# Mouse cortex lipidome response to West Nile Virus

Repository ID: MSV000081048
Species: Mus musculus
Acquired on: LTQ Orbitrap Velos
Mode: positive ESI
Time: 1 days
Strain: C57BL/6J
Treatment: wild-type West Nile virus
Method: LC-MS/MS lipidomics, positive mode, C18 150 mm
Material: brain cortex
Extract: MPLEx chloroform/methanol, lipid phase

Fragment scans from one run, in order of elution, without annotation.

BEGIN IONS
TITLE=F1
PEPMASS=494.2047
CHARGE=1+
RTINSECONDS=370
224.084 5
409.167 5
431.321 11
434.315 9
436.258 5
448.241 5
449.175 100
450.382 7
462.356 4
476.169 55
477.112 11
END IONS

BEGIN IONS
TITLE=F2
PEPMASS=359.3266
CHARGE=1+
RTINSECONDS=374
185.037 55
193.097 9
210.120 56
211.128 18
225.013 8
277.302 10
278.294 27
287.119 10
293.262 37
294.159 43
295.163 7
296.233 90
311.181 32
312.339 20
314.230 21
324.236 16
341.278 100
342.187 94
END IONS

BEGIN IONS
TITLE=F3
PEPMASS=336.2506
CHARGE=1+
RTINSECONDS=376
115.046 4
163.050 7
199.179 5
220.927 5
249.066 100
250.269 13
251.031 7
254.996 13
264.166 7
276.158 6
286.254 5
290.207 6
291.244 13
294.114 7
301.227 9
304.355 31
318.186 75
319.250 60
END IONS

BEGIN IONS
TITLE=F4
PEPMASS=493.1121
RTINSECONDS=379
265.119 12
269.104 9
306.280 12
347.157 10
353.218 11
407.973 27
429.356 11
430.305 22
433.305 19
435.321 33
447.384 23
448.384 65
461.351 39
462.157 10
474.317 48
475.272 100
476.396 31
484.829 35
END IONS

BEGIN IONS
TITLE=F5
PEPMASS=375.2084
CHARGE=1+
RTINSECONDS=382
172.076 8
185.089 22
193.119 8
210.099 27
221.032 67
226.135 11
233.041 9
289.882 8
292.297 47
293.247 42
310.302 46
311.246 45
330.382 14
339.309 9
343.214 12
356.224 8
357.180 59
358.294 100
END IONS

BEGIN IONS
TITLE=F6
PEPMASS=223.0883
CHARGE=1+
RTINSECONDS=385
154.081 23
165.083 57
166.208 35
192.012 63
192.973 70
206.008 100
END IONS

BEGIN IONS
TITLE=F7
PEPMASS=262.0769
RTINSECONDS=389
178.020 27
196.031 3
244.169 3
262.078 100
END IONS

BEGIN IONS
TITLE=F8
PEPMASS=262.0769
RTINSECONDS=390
163.194 4
177.111 6
177.958 100
243.304 21
244.230 35
245.142 13
END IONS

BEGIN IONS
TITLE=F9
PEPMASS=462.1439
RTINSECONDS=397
377.039 10
399.270 6
402.261 8
404.225 6
427.321 5
443.453 8
444.400 37
445.119 100
END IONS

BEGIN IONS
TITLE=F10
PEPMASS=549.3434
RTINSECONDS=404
238.117 100
240.083 23
253.220 10
462.410 12
489.031 13
491.284 23
503.506 13
504.361 36
505.294 9
506.404 9
512.287 14
513.256 18
517.300 42
531.402 69
532.286 32
533.301 14
539.783 10
540.414 9
END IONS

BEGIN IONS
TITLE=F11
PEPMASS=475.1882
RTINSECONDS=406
215.997 8
220.165 5
260.128 19
265.102 5
303.131 5
305.148 20
411.324 5
412.235 10
415.149 5
417.209 15
429.525 18
430.233 100
431.161 7
438.998 10
443.378 7
457.240 40
458.220 12
465.792 8
END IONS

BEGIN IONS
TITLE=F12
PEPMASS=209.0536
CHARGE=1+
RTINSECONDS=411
127.010 21
137.100 5
151.000 6
165.024 5
181.027 100
191.169 41
END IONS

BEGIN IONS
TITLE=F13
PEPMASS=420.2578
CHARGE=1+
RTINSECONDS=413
215.073 74
275.002 4
276.160 5
339.177 5
343.097 9
357.295 14
375.144 100
375.753 4
388.297 4
402.183 20
403.198 13
END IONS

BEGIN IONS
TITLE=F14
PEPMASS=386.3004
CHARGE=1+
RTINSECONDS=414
249.117 6
275.119 29
276.155 100
293.140 5
294.218 44
323.141 64
326.211 8
328.271 5
339.260 14
341.095 46
350.267 18
354.284 7
368.284 30
369.241 9
END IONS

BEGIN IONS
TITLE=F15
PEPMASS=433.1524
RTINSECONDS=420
208.924 8
210.953 7
215.113 5
223.060 9
244.984 9
279.070 22
318.881 13
320.926 100
322.893 70
335.263 4
377.043 57
415.206 15
416.220 5
END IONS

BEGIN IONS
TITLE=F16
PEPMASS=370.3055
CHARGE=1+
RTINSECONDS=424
138.832 4
215.245 4
217.229 4
263.073 4
300.060 5
316.226 5
328.080 23
334.235 100
END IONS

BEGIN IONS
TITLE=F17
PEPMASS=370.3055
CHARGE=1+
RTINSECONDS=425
242.084 5
294.314 9
307.116 18
312.253 11
325.127 41
328.128 9
334.207 100
335.355 5
338.201 7
352.232 27
353.217 18
END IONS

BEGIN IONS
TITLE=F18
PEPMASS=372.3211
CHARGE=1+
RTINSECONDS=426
128.986 7
146.973 8
259.245 12
260.235 24
309.252 23
327.082 70
334.288 18
336.222 5
354.216 23
355.265 13
356.058 100
END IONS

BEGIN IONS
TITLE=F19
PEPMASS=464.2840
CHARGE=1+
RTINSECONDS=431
99.051 6
111.135 6
113.091 12
137.096 6
171.059 19
291.160 6
334.238 28
377.241 6
383.211 7
390.307 6
401.222 23
419.160 59
428.249 6
432.328 11
445.724 12
446.360 100
447.161 100
455.803 6
END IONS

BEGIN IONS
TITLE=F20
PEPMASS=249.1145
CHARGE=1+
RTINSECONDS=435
133.057 9
151.952 8
153.158 6
166.156 9
175.121 14
176.228 12
179.174 6
184.130 9
189.177 8
203.220 9
204.097 6
206.030 32
208.144 41
213.177 17
217.192 15
220.056 98
231.140 100
232.069 13
END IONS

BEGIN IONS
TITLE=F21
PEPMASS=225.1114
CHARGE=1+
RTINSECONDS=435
55.078 53
79.096 6
83.106 7
93.069 7
99.072 26
125.092 4
127.004 5
133.077 5
151.113 5
153.122 100
153.979 5
157.049 5
167.070 5
179.202 5
189.204 50
197.148 14
207.207 74
208.054 42
END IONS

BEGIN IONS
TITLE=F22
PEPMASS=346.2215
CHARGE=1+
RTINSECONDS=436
113.017 60
200.106 19
292.267 6
301.106 100
328.195 11
329.172 4
END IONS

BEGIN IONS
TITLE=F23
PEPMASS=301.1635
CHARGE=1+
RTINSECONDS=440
149.062 7
162.194 7
215.783 10
222.921 10
231.084 10
239.199 10
240.234 14
241.221 12
255.271 22
256.096 38
259.094 8
260.176 7
265.033 10
269.182 11
270.230 7
273.307 20
283.071 100
284.211 12
END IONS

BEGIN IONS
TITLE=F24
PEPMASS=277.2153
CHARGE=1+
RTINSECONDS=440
95.049 8
95.085 5
107.085 5
109.101 7
121.101 7
135.117 7
147.117 5
149.023 7
149.132 6
151.112 7
165.127 18
179.143 11
207.138 6
242.198 5
249.221 6
259.205 9
260.209 7
277.213 100
END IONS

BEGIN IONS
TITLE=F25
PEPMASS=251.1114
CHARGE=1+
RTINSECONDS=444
96.081 3
154.023 4
184.112 1
208.070 7
210.085 3
221.092 4
222.085 30
223.093 2
241.987 1
251.112 100
END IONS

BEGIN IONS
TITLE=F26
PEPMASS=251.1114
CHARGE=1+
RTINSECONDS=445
117.035 9
137.138 12
148.989 7
153.162 6
167.093 5
169.039 14
174.945 75
187.176 7
191.031 8
193.171 14
195.170 10
205.138 9
207.080 6
210.154 7
215.206 8
222.140 25
223.156 26
233.233 100
END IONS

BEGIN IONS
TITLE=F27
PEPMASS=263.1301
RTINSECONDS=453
170.085 11
180.043 35
206.032 56
207.148 6
227.182 6
245.157 35
246.046 100
END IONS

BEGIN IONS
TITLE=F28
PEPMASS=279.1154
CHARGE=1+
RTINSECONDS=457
81.098 7
116.009 6
137.123 6
149.160 9
167.118 6
177.132 6
181.191 10
191.096 7
205.072 7
208.106 5
209.245 13
222.204 6
233.231 9
244.218 6
251.293 8
260.221 9
261.239 100
262.219 51
END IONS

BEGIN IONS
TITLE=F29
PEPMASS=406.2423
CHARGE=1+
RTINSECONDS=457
142.022 5
170.096 7
199.179 4
206.072 8
207.076 5
208.069 13
265.228 6
271.190 5
321.173 6
322.176 22
323.169 78
372.191 7
388.222 12
389.215 31
406.242 100
END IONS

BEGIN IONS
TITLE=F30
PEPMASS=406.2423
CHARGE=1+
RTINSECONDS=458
187.160 8
201.220 5
219.130 4
276.119 39
323.266 7
343.227 100
360.237 5
361.279 68
388.281 18
389.262 22
END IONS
